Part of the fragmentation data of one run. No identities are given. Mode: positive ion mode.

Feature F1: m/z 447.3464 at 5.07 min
	105.070,416
	107.086,1000
	109.102,613
	111.081,329
	119.085,424
	121.101,639
	123.081,537
	123.117,431
	125.096,561
	133.101,906
	135.117,537
	137.096,285
	147.116,529
	149.059,327
	149.133,326
	153.090,251
	159.116,613
	161.095,247
	161.133,285
	163.112,463
	171.117,307
	173.096,253
	173.132,470
	175.112,529
	175.148,381
	191.107,310
	197.132,252

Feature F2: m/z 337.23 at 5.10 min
	107.086,6
	181.083,169
	195.099,34
	225.052,5
	319.226,6
	337.234,1000

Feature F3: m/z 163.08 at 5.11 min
	105.034,340
	109.065,26
	116.966,129
	119.049,1000
	139.982,774

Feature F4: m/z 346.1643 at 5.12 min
	105.034,72
	119.049,206
	149.060,710
	163.075,1000

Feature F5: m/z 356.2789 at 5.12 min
	107.086,48
	109.101,53
	121.101,90
	123.117,24
	128.143,72
	135.117,86
	137.133,33
	140.107,24
	142.159,1000
	149.132,42
	151.148,24
	154.123,47
	156.174,24
	163.148,27
	167.143,54
	170.154,22
	172.133,37
	184.169,244
	233.226,68
	243.211,34
	261.221,202
	278.247,158
	279.231,84
	296.258,710
	314.269,52
	320.258,61
	338.269,147
	356.279,270

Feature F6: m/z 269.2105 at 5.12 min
	105.070,20
	107.086,100
	109.101,318
	111.081,49
	113.096,34
	119.086,110
	121.101,152
	123.117,133
	127.112,167
	131.086,41
	133.101,86
	135.117,197
	137.096,167
	141.091,1000
	145.101,51
	149.132,96
	151.112,139
	153.127,106
	155.107,69
	159.117,43
	163.112,32
	167.143,63
	173.132,46
	205.195,55
	215.180,70
	223.205,53
	233.190,96
	251.201,215

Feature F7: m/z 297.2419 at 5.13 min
	107.086,482
	109.101,790
	111.081,193
	121.101,1000
	123.117,489
	125.096,182
	127.112,157
	131.085,167
	133.101,215
	135.117,695
	137.132,277
	139.111,236
	141.127,486
	147.117,193
	149.096,187
	149.132,440
	151.148,200
	155.143,139
	161.132,165
	163.111,181
	163.148,145
	167.142,167
	173.132,216
	183.138,329
	233.227,295
	243.211,381
	261.221,555
	279.231,664

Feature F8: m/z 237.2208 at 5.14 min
	107.086,360
	109.065,340
	109.101,470
	111.081,111
	111.117,171
	113.096,49
	121.101,634
	123.117,351
	125.096,77
	125.133,23
	127.112,53
	135.117,741
	137.132,257
	139.112,87
	141.127,42
	149.132,539
	151.148,61
	153.055,42
	153.127,26
	163.148,360
	167.143,49
	177.164,137
	181.123,24
	181.158,43
	191.179,25
	201.163,21
	219.210,1000
	237.221,937

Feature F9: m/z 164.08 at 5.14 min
	105.034,20
	106.037,44
	113.964,24
	116.966,16
	117.966,21
	119.049,88
	120.053,335
	139.982,33
	140.982,102
	164.079,1000

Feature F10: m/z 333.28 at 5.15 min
	105.034,141
	106.037,74
	107.086,34
	109.101,47
	110.105,31
	121.101,36
	122.105,29
	123.117,33
	135.117,28
	149.060,1000
	150.063,929
	244.214,21
	262.225,32
	280.236,63

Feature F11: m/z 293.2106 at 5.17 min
	105.070,33
	107.086,51
	109.101,28
	111.044,72
	119.086,35
	121.101,39
	123.080,23
	125.096,22
	131.086,39
	133.101,38
	135.080,68
	135.117,33
	145.101,32
	149.096,55
	149.133,29
	151.112,87
	153.127,24
	159.117,35
	163.112,64
	165.127,168
	177.091,31
	177.127,52
	193.158,65
	195.102,23
	229.195,46
	247.205,152
	275.199,92
	293.211,1000

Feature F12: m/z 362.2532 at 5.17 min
	105.034,28
	107.086,23
	109.101,35
	111.080,275
	129.091,37
	139.075,24
	157.086,495
	175.096,1000
	327.253,30

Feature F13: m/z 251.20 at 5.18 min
	105.070,228
	107.086,325
	109.101,357
	111.081,120
	113.096,88
	117.070,65
	121.101,403
	123.117,183
	125.096,1000
	131.085,124
	133.101,101
	135.081,146
	135.117,375
	137.096,128
	137.132,79
	145.101,123
	149.096,110
	149.132,141
	151.112,122
	152.047,67
	153.127,117
	155.106,177
	159.117,92
	191.179,256
	205.194,120
	215.179,102
	233.190,180
	251.200,305

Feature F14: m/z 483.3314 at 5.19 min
	107.086,61
	109.102,39
	123.081,549
	125.096,240
	135.080,51
	153.091,52
	163.075,48
	171.102,75
	175.111,29
	189.112,242
	259.205,48
	275.199,34
	277.215,76
	287.200,131
	289.179,34
	291.232,68
	293.211,76
	303.196,35
	307.227,95
	319.226,58
	383.294,183
	393.278,50
	401.304,448
	411.289,273
	419.315,361
	429.299,1000
	447.309,490
	465.321,134

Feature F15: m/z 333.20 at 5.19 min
	105.034,96
	106.037,59
	107.086,22
	109.101,34
	110.105,19
	121.101,33
	122.105,21
	123.117,22
	135.117,25
	141.127,34
	142.131,21
	149.060,761
	150.063,718
	182.162,23
	262.225,29
	280.235,38
	333.203,1000

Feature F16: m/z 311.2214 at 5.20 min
	105.070,115
	107.086,227
	109.101,274
	111.044,126
	119.086,125
	121.101,181
	123.117,143
	125.096,185
	133.101,250
	135.080,153
	135.117,204
	141.127,130
	149.096,151
	151.111,119
	153.091,162
	153.127,133
	159.116,119
	163.111,192
	167.106,110
	177.127,120
	181.122,149
	193.158,156
	229.195,124
	247.205,646
	257.189,111
	265.216,119
	275.200,522
	293.211,1000

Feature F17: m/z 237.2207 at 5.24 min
	107.086,391
	109.101,488
	111.080,137
	111.117,146
	113.060,129
	113.096,70
	121.101,747
	123.117,352
	125.060,153
	125.096,67
	127.112,30
	135.117,770
	137.132,290
	139.112,97
	149.132,568
	151.075,32
	151.148,63
	153.127,72
	163.148,383
	167.142,26
	177.164,178
	182.106,26
	191.179,54
	209.190,23
	219.137,52
	219.175,70
	219.210,1000
	237.221,960

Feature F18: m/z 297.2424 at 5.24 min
	105.070,191
	107.086,664
	109.101,1000
	111.081,239
	119.086,256
	121.065,196
	121.101,992
	123.117,330
	125.096,185
	131.085,245
	133.101,252
	135.080,387
	135.117,717
	137.133,267
	145.101,222
	147.116,244
	149.096,175
	149.132,487
	151.148,180
	153.128,231
	159.117,235
	163.111,175
	169.159,407
	173.132,171
	233.226,241
	243.210,455
	261.221,604
	279.232,870

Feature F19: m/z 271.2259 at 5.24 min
	105.070,210
	107.086,236
	109.101,545
	111.117,314
	119.086,418
	121.101,400
	123.080,159
	123.117,350
	133.101,539
	135.117,520
	137.096,247
	137.132,178
	139.111,108
	147.117,442
	149.132,156
	151.112,174
	151.148,124
	153.127,95
	161.132,483
	165.127,193
	175.148,167
	177.163,86
	179.143,98
	189.164,111
	191.179,129
	193.195,211
	217.195,1000
	235.205,316

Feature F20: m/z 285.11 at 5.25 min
	105.034,816
	107.085,37
	109.101,50
	121.101,34
	123.117,31
	133.101,32
	135.116,30
	137.132,34
	141.091,23
	141.127,20
	147.116,23
	155.143,110
	163.075,1000
	191.179,26
	209.189,43
	225.221,27
	231.211,28
	249.220,34
	268.128,55

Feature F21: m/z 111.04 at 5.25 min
	103.917,1000

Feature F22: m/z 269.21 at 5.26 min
	105.070,71
	107.086,665
	109.101,576
	111.081,122
	121.101,1000
	123.117,418
	125.096,126
	127.112,209
	131.086,77
	133.101,154
	135.080,160
	135.117,790
	137.133,132
	139.112,597
	141.127,149
	147.116,73
	149.096,115
	149.133,406
	153.090,104
	155.143,71
	163.148,71
	191.179,73
	205.195,779
	215.179,235
	223.205,316
	233.191,301
	251.201,188
	269.209,163

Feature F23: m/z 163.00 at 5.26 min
	105.034,1000
	116.966,31
	139.982,203

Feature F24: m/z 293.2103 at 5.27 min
	105.070,122
	107.086,145
	109.065,95
	109.101,163
	119.085,119
	121.065,88
	121.101,129
	123.081,74
	125.096,108
	127.112,209
	131.086,132
	133.101,113
	135.080,95
	135.117,113
	145.101,111
	147.117,99
	149.096,420
	151.112,292
	159.116,95
	163.112,231
	165.127,67
	177.127,116
	179.143,522
	209.117,71
	229.195,95
	247.205,788
	275.200,311
	293.210,1000

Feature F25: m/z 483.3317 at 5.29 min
	105.034,59
	107.086,39
	109.065,363
	109.101,64
	125.096,83
	135.080,41
	135.117,21
	163.075,57
	189.112,62
	277.216,67
	289.180,36
	303.195,36
	321.243,57
	331.227,34
	333.244,31
	383.294,131
	393.280,57
	401.305,552
	411.288,240
	419.315,311
	429.299,1000
	447.309,452
	465.320,58

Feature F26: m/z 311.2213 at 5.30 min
	105.070,41
	107.086,60
	109.101,102
	111.044,39
	117.070,35
	121.101,94
	125.060,61
	127.112,189
	130.979,41
	131.086,87
	133.101,42
	135.080,158
	135.117,61
	145.101,74
	149.096,240
	151.075,41
	163.112,81
	179.143,68
	191.107,43
	195.138,34
	209.117,48
	229.195,90
	235.004,48
	247.205,1000
	253.015,108
	265.216,53
	275.200,210
	293.211,196

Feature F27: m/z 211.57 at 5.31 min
	105.034,1000
	160.990,24
	179.001,179
	197.012,771
	198.015,21

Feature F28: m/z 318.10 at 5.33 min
	160.990,25
	179.001,214
	197.012,1000
	215.022,314
	219.211,44
	237.221,37

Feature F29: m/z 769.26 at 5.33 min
	105.034,105
	163.075,146
	179.002,22
	197.012,134
	215.022,49
	295.086,48
	399.111,241
	427.106,1000

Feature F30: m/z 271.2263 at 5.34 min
	105.070,125
	107.086,230
	109.101,1000
	111.080,122
	111.117,493
	119.086,203
	121.101,452
	123.117,711
	125.096,124
	133.101,352
	135.117,459
	137.132,404
	139.112,150
	147.117,431
	149.132,215
	151.112,99
	151.148,260
	153.127,125
	161.132,332
	165.127,98
	175.148,180
	179.143,96
	207.210,418
	217.195,538
	225.221,198
	235.205,232
	253.216,102
	271.226,312

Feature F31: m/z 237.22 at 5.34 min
	107.086,333
	109.101,417
	111.081,102
	111.117,166
	113.096,60
	121.101,636
	123.117,363
	125.096,76
	131.085,20
	135.117,719
	137.132,217
	139.112,67
	149.132,604
	151.148,78
	153.128,47
	163.148,338
	164.096,27
	167.143,31
	173.101,71
	177.164,129
	181.158,22
	182.107,80
	191.179,54
	209.093,25
	219.090,70
	219.138,78
	219.210,1000
	237.221,964

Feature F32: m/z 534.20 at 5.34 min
	105.034,1000
	106.037,155
	107.086,44
	125.096,67
	127.850,31
	149.059,152
	163.075,669
	164.078,161
	185.081,39
	197.012,55
	227.127,79
	271.957,32
	371.241,50
	503.138,541
	504.140,524
	505.143,47

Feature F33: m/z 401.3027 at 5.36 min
	107.086,59
	109.101,54
	113.096,104
	121.101,52
	123.117,46
	133.101,104
	135.117,79
	145.101,57
	147.117,89
	149.132,52
	157.101,93
	159.117,91
	161.132,49
	163.111,42
	173.132,69
	175.112,93
	175.148,67
	187.148,103
	189.128,44
	189.164,90
	201.163,56
	211.147,43
	229.195,51
	293.226,67
	347.274,48
	365.284,170
	383.294,266
	401.305,1000

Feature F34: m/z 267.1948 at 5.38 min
	105.070,84
	107.086,332
	109.065,36
	109.101,59
	111.044,118
	119.085,47
	121.102,46
	123.117,39
	131.086,41
	133.101,84
	137.096,29
	139.112,52
	141.055,39
	147.116,29
	149.096,68
	151.112,37
	161.132,25
	167.107,1000
	189.163,65
	207.174,122
	231.210,56
	249.185,84
	267.195,551

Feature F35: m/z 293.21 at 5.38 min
	105.070,62
	107.086,90
	109.101,47
	113.060,20
	117.070,46
	119.086,47
	121.101,50
	123.080,50
	123.117,107
	125.060,52
	131.086,69
	133.101,46
	135.080,144
	141.127,251
	145.101,37
	149.023,35
	149.096,49
	149.133,56
	151.112,60
	159.117,36
	163.111,51
	177.127,41
	193.159,79
	229.195,36
	247.205,1000
	275.200,129
	293.209,684

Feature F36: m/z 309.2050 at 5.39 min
	105.070,20
	109.101,38
	119.086,43
	125.060,61
	127.112,52
	143.070,38
	147.080,61
	151.112,44
	167.143,22
	179.107,84
	179.143,24
	193.122,105
	245.190,1000
	263.200,114
	273.184,29
	291.195,253
	309.208,56

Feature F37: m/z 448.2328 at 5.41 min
	105.034,313
	149.060,442
	163.075,1000

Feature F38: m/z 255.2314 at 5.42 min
	105.034,82
	107.086,603
	109.101,405
	111.080,370
	111.117,293
	113.096,42
	115.076,59
	121.101,866
	123.117,306
	125.096,378
	129.091,61
	132.959,40
	135.117,1000
	137.132,219
	139.112,464
	141.127,61
	149.132,933
	153.127,399
	163.148,585
	167.143,198
	177.164,196
	181.159,132
	195.137,120
	199.112,58
	202.011,34
	219.210,651
	227.143,39
	237.221,323

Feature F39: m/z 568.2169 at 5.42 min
	105.034,125
	149.060,1000
	193.086,134

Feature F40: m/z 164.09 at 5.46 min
	105.034,437
	106.037,1000

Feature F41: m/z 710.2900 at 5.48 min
	243.099,23
	244.103,27
	365.135,514
	366.139,1000
	367.142,980
	368.144,478

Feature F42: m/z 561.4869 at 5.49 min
	107.086,148
	109.101,534
	111.117,131
	121.101,225
	123.117,291
	133.101,142
	135.117,213
	137.132,176
	149.132,156
	151.148,182
	165.164,175
	173.132,177
	187.148,137
	293.247,297
	307.262,442
	321.278,313
	391.356,212
	405.372,320
	417.377,154
	419.388,366
	427.355,135
	445.365,203
	449.362,163
	459.383,133
	463.378,219
	525.465,188
	543.477,490
	561.485,1000

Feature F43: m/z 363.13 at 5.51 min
	105.034,1000
	106.037,266
	107.039,24
	163.075,400
	164.079,217
	165.081,77
	166.083,33
	179.001,47
	197.012,202
	198.015,55
	215.022,64
	295.085,26
	301.038,57
	302.041,29
	319.048,43
	320.052,25

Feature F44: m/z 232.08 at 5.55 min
	105.034,1000
	163.075,76
	179.001,110
	197.012,549
	215.022,200

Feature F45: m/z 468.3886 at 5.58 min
	102.068,40
	111.117,70
	113.133,21
	117.091,36
	133.086,1000
	151.096,28
	177.112,229
	195.122,44
	239.149,39
	283.175,121
	447.347,25
	451.362,20

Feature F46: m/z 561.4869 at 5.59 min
	109.101,475
	119.086,117
	121.101,216
	123.117,254
	133.086,149
	135.117,181
	137.132,158
	149.132,133
	151.148,179
	165.164,160
	173.132,152
	209.153,121
	293.247,232
	307.262,360
	319.261,126
	321.278,299
	335.294,130
	391.357,162
	405.372,304
	417.377,126
	419.388,342
	427.355,119
	445.363,134
	449.361,129
	463.377,220
	525.465,178
	543.477,477
	561.486,1000

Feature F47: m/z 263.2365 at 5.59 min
	105.070,167
	107.086,190
	109.101,633
	119.086,220
	121.101,275
	123.117,324
	133.101,314
	135.117,224
	137.096,54
	137.133,102
	147.117,292
	149.132,248
	151.148,107
	161.132,306
	163.148,205
	165.164,186
	175.148,214
	177.164,56
	179.179,112
	189.164,146
	199.064,73
	203.179,56
	205.195,49
	217.075,65
	217.196,55
	219.211,74
	245.226,1000
	263.237,952

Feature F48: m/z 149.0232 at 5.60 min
	105.034,211
	107.086,8
	111.044,12
	121.029,157
	149.023,1000

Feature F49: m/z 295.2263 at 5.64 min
	105.070,332
	107.086,469
	109.065,260
	109.101,244
	117.070,118
	119.086,219
	121.101,249
	123.081,160
	125.096,227
	131.085,121
	133.101,571
	135.080,116
	135.117,270
	137.060,204
	147.117,341
	149.132,248
	151.112,1000
	153.127,162
	161.132,478
	163.148,188
	167.143,170
	171.116,147
	179.143,139
	231.210,165
	241.193,153
	249.221,280
	259.205,237
	277.216,986

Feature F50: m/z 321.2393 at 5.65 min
	147.015,22
	224.096,27
	239.133,33
	241.954,28
	257.142,570
	257.168,48
	275.152,1000
	303.230,130
	321.240,943

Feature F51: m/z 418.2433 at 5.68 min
	123.008,98
	141.018,426
	159.029,497
	169.013,687
	187.024,1000
	197.008,27
	197.081,36
	215.018,337
	225.075,83
	243.086,89
	271.081,53

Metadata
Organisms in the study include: Homo sapiens, Felis catus
Instrument: qExactive
Preparation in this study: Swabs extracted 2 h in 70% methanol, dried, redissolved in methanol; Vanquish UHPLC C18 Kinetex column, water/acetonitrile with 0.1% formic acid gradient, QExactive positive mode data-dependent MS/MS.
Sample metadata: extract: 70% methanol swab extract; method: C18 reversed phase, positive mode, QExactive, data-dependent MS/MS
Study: Fermentation Festival Samples GNPS
Accession: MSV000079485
